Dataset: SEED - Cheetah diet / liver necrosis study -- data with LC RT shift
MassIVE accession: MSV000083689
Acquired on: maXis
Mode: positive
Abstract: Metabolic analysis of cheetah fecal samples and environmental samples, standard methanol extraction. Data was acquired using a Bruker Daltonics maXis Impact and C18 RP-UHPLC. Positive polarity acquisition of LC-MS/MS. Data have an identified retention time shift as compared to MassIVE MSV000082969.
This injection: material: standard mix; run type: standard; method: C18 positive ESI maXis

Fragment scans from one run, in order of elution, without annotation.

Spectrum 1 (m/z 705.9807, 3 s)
644.0085: 100
705.9833: 44
602.0239: 40
645.0126: 19
685.9709: 10
582.0105: 5
622.0189: 5

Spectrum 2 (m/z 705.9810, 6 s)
644.0125: 100
705.9813: 47
602.0240: 36
645.0128: 14
685.9824: 12
646.0142: 4

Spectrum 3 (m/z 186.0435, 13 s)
84.9599: 100
116.9722: 21
86.9924: 14
68.9830: 12
118.9663: 12
102.9680: 11
105.0026: 10
148.9602: 10
145.0334: 9
136.9531: 8
98.9615: 8
142.9848: 7
126.9664: 7
127.0253: 6

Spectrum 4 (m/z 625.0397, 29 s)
622.0288: 100
623.0320: 19
540.0060: 12
477.9893: 5
558.0177: 4
393.9714: 3

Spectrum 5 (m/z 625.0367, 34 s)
622.0288: 100
623.0317: 19
540.0068: 12
477.9896: 4
558.0173: 4

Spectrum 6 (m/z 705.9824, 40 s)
644.0093: 100
705.9822: 39
602.0211: 20
645.0140: 17
582.0109: 7
603.0227: 6
685.9860: 6
489.7605: 5

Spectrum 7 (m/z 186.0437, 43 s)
84.9599: 100
102.9693: 12
116.9716: 10
126.9668: 5
89.9376: 4

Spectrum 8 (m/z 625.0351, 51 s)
622.0291: 100
623.0327: 19
540.0067: 12
477.9881: 4
558.0172: 3

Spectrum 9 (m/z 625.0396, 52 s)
622.0288: 100
623.0320: 18
540.0069: 12
477.9897: 4
558.0172: 3

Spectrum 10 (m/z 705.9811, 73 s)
644.0105: 100
705.9788: 44
602.0251: 29
645.0134: 19
685.9841: 9
582.0235: 7
84.9591: 6
603.0344: 6
622.0259: 5

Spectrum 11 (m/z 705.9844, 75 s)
644.0109: 100
705.9832: 40
602.0211: 27
645.0084: 22
685.9813: 6
646.0206: 5

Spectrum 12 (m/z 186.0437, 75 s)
84.9599: 100
102.9705: 18
116.9726: 11
148.9632: 6
174.9846: 5
139.9599: 5
156.9773: 5
176.9819: 4

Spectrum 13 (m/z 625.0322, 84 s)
622.0291: 100
623.0320: 19
540.0065: 11
558.0164: 4
477.9891: 4

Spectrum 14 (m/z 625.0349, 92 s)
622.0290: 100
623.0316: 20
540.0065: 13
477.9903: 5
558.0172: 4

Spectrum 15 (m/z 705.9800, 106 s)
644.0131: 100
705.9822: 47
602.0251: 23
645.0116: 19
646.0139: 8
603.0314: 5
622.0463: 5
455.9799: 5
582.0104: 5

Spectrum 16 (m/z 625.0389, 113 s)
622.0289: 100
623.0315: 18
540.0055: 11
477.9899: 4
558.0175: 3

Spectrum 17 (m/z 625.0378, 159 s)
622.0286: 100
623.0323: 20
540.0063: 12
477.9901: 5
558.0172: 4

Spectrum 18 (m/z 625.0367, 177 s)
622.0294: 100
623.0318: 19
540.0074: 12
477.9898: 5
558.0176: 4

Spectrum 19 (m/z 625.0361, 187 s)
622.0286: 100
623.0319: 19
540.0070: 12
477.9912: 4
558.0177: 3
475.9940: 3

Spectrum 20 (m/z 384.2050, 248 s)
384.2036: 100
381.7028: 39
206.9319: 38
207.0547: 34
331.2102: 33
133.0850: 29

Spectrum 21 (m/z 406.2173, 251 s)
406.2196: 100
403.7074: 15
265.0810: 8
133.0847: 8
205.0868: 6
89.0602: 6

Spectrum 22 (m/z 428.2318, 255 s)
428.2291: 100
425.2249: 14
425.7165: 11
89.0603: 8
240.1112: 8

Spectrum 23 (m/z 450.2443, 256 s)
450.2439: 100
447.2355: 16
447.7383: 11
221.1356: 3
425.7192: 3

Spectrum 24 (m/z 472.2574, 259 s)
472.2565: 100
89.0599: 4
469.2483: 4
144.0746: 4
469.7521: 3
251.0795: 3
177.1096: 2

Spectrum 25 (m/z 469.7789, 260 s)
89.0611: 100
144.0761: 71
207.0527: 52
177.1119: 48

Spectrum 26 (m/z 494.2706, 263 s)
494.2700: 100
491.2584: 8
133.0873: 6
188.9182: 5
89.0587: 3

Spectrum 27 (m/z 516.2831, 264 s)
516.2838: 100
513.2742: 5
513.7764: 5
89.0604: 3
240.1138: 2
218.1037: 2
251.0776: 2
144.0780: 1
262.1197: 1
120.0796: 1
162.9203: 1
491.2613: 1
133.0885: 1

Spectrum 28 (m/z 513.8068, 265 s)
177.1170: 100
367.0339: 82

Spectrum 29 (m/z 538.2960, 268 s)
538.2968: 100
133.0880: 9
89.0613: 8
146.0916: 7
177.1096: 6
424.9868: 6
349.0320: 5
535.2825: 5

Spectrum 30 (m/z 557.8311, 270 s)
89.0604: 100
177.1099: 65
166.0869: 64
289.9373: 55

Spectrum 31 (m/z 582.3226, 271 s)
582.3235: 100
579.3140: 4
144.0793: 3
579.8178: 2
133.0845: 2
168.8685: 1
409.1770: 1
129.1042: 1

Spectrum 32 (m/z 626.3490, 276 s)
623.0326: 100
626.3474: 33
624.0347: 26
541.0081: 9
622.0332: 6
542.0146: 4
559.0205: 4
478.9890: 4
540.0087: 3

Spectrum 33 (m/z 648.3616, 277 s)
648.3610: 100
133.0862: 6
89.0589: 5
177.1123: 3
388.3409: 2
622.0378: 2

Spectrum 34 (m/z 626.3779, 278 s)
623.0307: 100
624.0351: 30
541.0077: 10
559.0240: 5
622.0292: 4
540.0098: 4
478.9997: 3

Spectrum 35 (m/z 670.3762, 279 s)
670.3752: 100
482.9962: 2
623.0372: 2

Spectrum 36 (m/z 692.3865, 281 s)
692.3904: 100
89.0600: 11
133.0873: 7
602.0241: 4
689.3857: 3

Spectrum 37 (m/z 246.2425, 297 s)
246.2444: 100
228.2323: 24
106.0841: 13
244.2061: 13
88.0748: 13
132.9646: 8
70.0666: 6
165.1141: 5
229.2397: 5
84.9461: 5
139.0089: 4

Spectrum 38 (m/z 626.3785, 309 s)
623.0315: 100
624.0338: 28
541.0095: 11
133.0854: 7
559.0207: 6
89.0584: 4
542.0144: 3
540.0076: 3
622.0214: 3
456.9955: 3

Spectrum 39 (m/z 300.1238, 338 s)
268.0974: 100
269.1007: 14
212.1059: 11
184.1141: 7
286.1096: 5

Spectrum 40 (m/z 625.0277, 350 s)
622.0287: 100
623.0317: 18
540.0065: 11
477.9894: 4
558.0175: 4

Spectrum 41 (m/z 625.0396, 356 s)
622.0284: 100
623.0312: 19
540.0060: 12
477.9894: 5
558.0149: 4

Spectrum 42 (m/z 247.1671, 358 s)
212.1094: 100
124.0874: 64
71.9531: 35
204.0614: 32

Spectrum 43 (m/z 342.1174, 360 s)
268.0969: 100
334.0974: 15
328.1015: 14
269.1014: 13
316.0863: 13
342.1181: 13
212.1077: 11
314.0870: 10
333.1105: 8
184.1124: 7
298.0764: 7
276.0890: 6
280.0642: 6
286.1057: 5

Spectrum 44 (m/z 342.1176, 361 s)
268.0966: 100
314.0851: 21
269.0983: 18
328.1022: 17
334.0982: 15
316.0841: 14
212.1059: 13
298.0773: 11
342.1156: 11
280.0652: 10
276.0893: 9
286.1058: 7
294.1001: 7
305.0832: 5

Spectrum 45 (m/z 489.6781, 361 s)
342.1171: 100
328.1024: 49
268.0971: 40
333.1125: 34
314.0877: 25
319.0970: 13
343.1194: 11
388.1089: 7
305.0805: 7
269.0995: 6
334.1054: 6
489.6781: 5
329.1032: 4
316.0847: 4

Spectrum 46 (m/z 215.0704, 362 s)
212.1069: 100
184.1120: 90
185.1162: 24
213.1103: 16
103.0065: 10
84.9607: 6
121.0151: 5
133.9285: 5
156.0814: 5
184.0754: 4
92.8997: 4
204.0697: 4
196.1092: 4
131.9303: 3

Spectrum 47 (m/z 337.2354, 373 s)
337.2364: 100
308.0900: 7
127.0372: 5

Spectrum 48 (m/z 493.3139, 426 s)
493.3149: 100
244.8714: 3

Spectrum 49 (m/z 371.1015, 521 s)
285.0096: 100
266.9989: 75
299.0619: 46
268.9806: 36
286.0092: 23
73.0468: 21
368.4240: 21
281.0528: 19
287.0052: 18
267.9981: 17
265.0212: 16
300.0638: 15
283.0251: 13
91.0579: 13

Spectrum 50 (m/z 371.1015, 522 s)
285.0089: 100
368.4263: 48
286.0131: 42
267.0002: 40
299.0624: 36
268.9786: 22
73.0477: 19
281.0506: 19
77.0057: 17
91.0573: 14
117.0743: 14
283.0313: 13
331.3037: 12
369.4266: 11

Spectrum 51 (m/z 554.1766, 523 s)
355.0695: 100
223.0641: 85
551.6324: 74
299.0629: 64
225.0464: 60
285.0114: 53
356.0729: 42
550.6324: 31
267.0026: 29
300.0654: 25
281.0547: 24
357.0683: 21
371.0990: 19
552.6349: 16

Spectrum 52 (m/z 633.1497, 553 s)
633.1493: 100
357.0666: 7
355.0716: 4
356.0711: 3
223.0661: 3
287.0081: 2
373.0981: 2
301.0583: 2
285.0114: 2
299.0620: 2
225.0593: 2
266.9964: 1
224.0691: 1
358.0662: 1

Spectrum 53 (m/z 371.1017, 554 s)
285.0077: 100
267.0002: 49
368.4221: 41
299.0631: 40
268.9814: 32
313.2951: 19
369.4257: 19
331.2969: 16
287.0074: 15
281.0506: 15
167.0567: 15
300.0579: 15
73.0464: 15
117.0727: 14

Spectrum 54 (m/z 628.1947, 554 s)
355.0699: 100
223.0635: 56
299.0615: 49
356.0711: 39
285.0092: 34
225.0433: 26
371.1003: 23
359.0272: 19
281.0504: 18
357.0693: 17
300.0616: 13
266.9985: 12
224.0645: 11
301.0619: 10

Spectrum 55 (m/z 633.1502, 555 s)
633.1486: 100
357.0710: 6
223.0639: 3
301.0608: 3
356.0695: 2
299.0669: 2
355.0713: 2
300.0581: 2
225.0459: 2
287.0094: 2
358.0678: 2
285.0125: 2
361.0269: 2
73.0486: 2

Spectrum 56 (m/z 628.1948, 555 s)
355.0701: 100
223.0643: 58
299.0623: 44
359.0299: 44
285.0117: 40
356.0710: 32
225.0430: 28
357.0703: 27
371.0980: 22
224.0659: 18
300.0594: 16
281.0507: 15
73.0462: 12
286.0091: 11

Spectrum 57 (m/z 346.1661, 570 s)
167.9930: 100
109.1008: 16
208.0247: 15
169.9899: 14
346.1677: 12
123.1169: 12
95.0851: 9
168.9969: 8
234.0375: 8
137.1324: 7
81.0698: 5
209.0272: 4
136.0207: 4
165.9781: 4

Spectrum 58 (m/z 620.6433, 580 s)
540.0066: 100
477.9897: 39
558.0173: 36
393.9702: 24
475.9937: 23
455.9886: 19
415.9708: 15
541.0084: 13
413.9746: 12
331.9551: 12
457.9844: 7
289.9417: 7
351.9597: 6
478.9866: 5

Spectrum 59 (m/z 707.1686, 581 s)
707.1673: 100
357.0706: 5
356.0724: 4
373.0945: 3
361.0266: 2
355.0742: 2
223.0632: 2
225.0620: 2
301.0592: 2
371.1012: 2
299.0626: 2
149.0438: 1
300.0599: 1
281.0507: 1

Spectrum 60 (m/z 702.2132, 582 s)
355.0692: 100
299.0624: 52
223.0633: 49
285.0087: 43
359.0293: 39
356.0710: 37
371.1004: 33
429.0889: 30
357.0664: 23
360.0306: 16
341.0222: 16
281.0510: 16
225.0435: 16
224.0648: 14

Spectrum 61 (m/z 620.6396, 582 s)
540.0057: 100
477.9901: 37
558.0166: 29
393.9706: 22
475.9935: 19
455.9874: 19
415.9730: 13
413.9762: 12
541.0087: 11
331.9547: 10
351.9616: 7
457.9841: 6
289.9435: 5
269.9363: 5

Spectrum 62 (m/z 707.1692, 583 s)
707.1691: 100
357.0657: 5
355.0699: 4
356.0695: 3
299.0626: 3
300.0633: 3
361.0299: 3
225.0585: 2
223.0640: 2
301.0581: 2
285.0109: 2
371.1046: 1
358.0705: 1
360.0262: 1

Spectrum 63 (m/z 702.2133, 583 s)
355.0692: 100
299.0618: 39
359.0288: 37
223.0626: 31
356.0720: 30
371.1005: 23
429.0890: 22
285.0080: 18
300.0641: 15
357.0661: 15
281.0520: 13
225.0424: 12
341.0208: 11
372.0999: 11

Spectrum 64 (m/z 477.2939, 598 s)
253.0426: 100
309.1064: 58
365.1704: 28
254.0456: 18
271.0551: 11
310.1064: 10
177.0094: 7
366.1711: 6
147.1186: 5
255.0471: 5
105.0708: 5
327.1144: 5
363.1718: 4
121.0124: 4

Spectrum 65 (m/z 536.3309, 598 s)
282.2802: 100
309.1039: 75
365.1680: 69
253.0432: 60
283.2815: 24
499.2768: 17
299.3052: 17
310.1071: 15
281.2954: 14
421.2285: 14
366.1737: 12
254.0466: 8
300.3083: 8
327.1145: 6

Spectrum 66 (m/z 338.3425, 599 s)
83.0856: 100
123.1153: 84
135.1149: 80
97.1026: 76
338.3388: 71
149.1321: 63
102.0928: 49
121.1042: 45
111.0802: 43
184.8891: 43
195.1767: 43
218.8686: 43
258.8651: 42

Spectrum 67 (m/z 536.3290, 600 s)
282.2798: 100
365.1665: 38
309.1042: 32
253.0434: 21
283.2840: 21
281.2985: 14
299.3054: 13
366.1735: 6
310.1081: 5
499.2776: 5
421.2245: 4
271.0574: 4
318.7923: 4
300.3074: 3

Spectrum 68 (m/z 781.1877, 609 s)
781.1879: 100
357.0697: 11
356.0707: 10
355.0685: 10
299.0643: 8
361.0286: 5
223.0640: 5
373.0996: 4
359.0327: 3
301.0645: 3
371.1002: 3
225.0423: 3
358.0680: 3
431.0865: 3

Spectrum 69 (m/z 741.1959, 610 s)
299.0626: 100
359.0296: 45
281.0510: 36
149.0449: 32
167.0565: 30
300.0628: 29
239.0951: 25
415.0381: 24
360.0279: 22
225.0438: 18
341.0180: 17
355.0695: 17
147.0656: 15
221.0846: 13

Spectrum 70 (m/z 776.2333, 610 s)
355.0701: 100
223.0622: 47
371.1002: 45
299.0628: 45
359.0287: 41
356.0720: 40
357.0683: 22
285.0103: 21
429.0875: 20
341.0157: 16
360.0297: 15
300.0614: 12
297.0837: 12
372.1023: 12

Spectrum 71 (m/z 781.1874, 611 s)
781.1861: 100
357.0679: 11
299.0646: 9
355.0705: 8
356.0684: 8
359.0294: 7
223.0661: 5
285.0107: 5
301.0584: 5
358.0669: 4
372.1011: 4
361.0297: 4
431.0878: 3
360.0282: 3

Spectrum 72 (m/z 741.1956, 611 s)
299.0626: 100
359.0275: 75
167.0557: 47
149.0456: 47
281.0511: 40
225.0428: 39
239.0956: 36
300.0608: 35
355.0714: 32
415.0395: 27
360.0297: 26
73.0473: 20
221.0825: 20
341.0154: 19

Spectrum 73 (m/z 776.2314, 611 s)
355.0687: 100
299.0608: 42
223.0642: 32
371.1005: 29
356.0703: 27
285.0122: 24
360.0278: 18
359.0273: 16
225.0454: 14
429.0931: 14
281.0547: 12
300.0649: 12
297.0832: 11
357.0703: 10

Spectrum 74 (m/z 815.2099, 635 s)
355.0702: 100
299.0625: 54
239.0948: 37
356.0703: 23
359.0253: 21
285.0109: 16
357.0716: 15
221.0850: 14
415.0344: 14
281.0550: 14
225.0458: 13
149.0436: 13
167.0558: 12
300.0632: 11

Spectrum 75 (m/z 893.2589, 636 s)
355.0704: 100
299.0620: 34
359.0259: 32
356.0712: 29
371.1003: 24
429.0880: 23
357.0671: 19
415.0368: 16
223.0634: 15
281.0524: 11
239.0952: 11
167.0565: 10
300.0631: 10
341.0212: 10

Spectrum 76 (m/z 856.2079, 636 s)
856.2072: 100
357.0671: 29
355.0723: 27
356.0711: 22
299.0615: 16
358.0684: 16
223.0643: 14
372.1027: 12
359.0261: 11
301.0600: 10
371.0991: 9
373.1019: 8
225.0627: 7
360.0274: 7

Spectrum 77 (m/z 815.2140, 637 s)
355.0694: 100
299.0609: 89
239.0946: 62
356.0695: 46
167.0568: 31
149.0453: 29
285.0104: 27
359.0295: 27
221.0863: 27
300.0629: 21
281.0507: 20
344.9774: 17
357.0678: 17
225.0422: 16

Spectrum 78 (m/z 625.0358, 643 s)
622.0286: 100
623.0314: 19
540.0063: 13
477.9898: 5
558.0173: 4

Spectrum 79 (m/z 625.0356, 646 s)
622.0288: 100
623.0319: 20
540.0057: 11
477.9903: 4
558.0182: 4

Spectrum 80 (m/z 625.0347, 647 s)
622.0287: 100
623.0314: 19
540.0059: 11
477.9905: 5
558.0168: 4

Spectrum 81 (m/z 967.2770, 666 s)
355.0701: 100
429.0882: 46
359.0280: 41
356.0682: 26
357.0684: 22
299.0628: 22
371.1015: 21
430.0897: 21
239.0966: 18
300.0646: 14
431.0858: 13
223.0663: 13
225.0421: 12
281.0499: 12

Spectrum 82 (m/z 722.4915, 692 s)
685.4346: 100
495.2674: 59
607.3923: 57
551.3292: 56
686.4391: 34
663.4548: 33
552.3334: 27
608.3922: 24
664.4491: 20
496.2683: 16
439.2014: 11
609.3997: 6
115.9644: 5
497.2717: 5

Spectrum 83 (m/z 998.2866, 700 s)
355.0699: 100
371.1005: 51
359.0296: 32
429.0903: 26
299.0630: 23
356.0711: 20
357.0657: 17
445.1196: 16
372.1031: 15
430.0942: 15
431.0904: 13
297.0796: 11
373.1002: 10
281.0510: 10
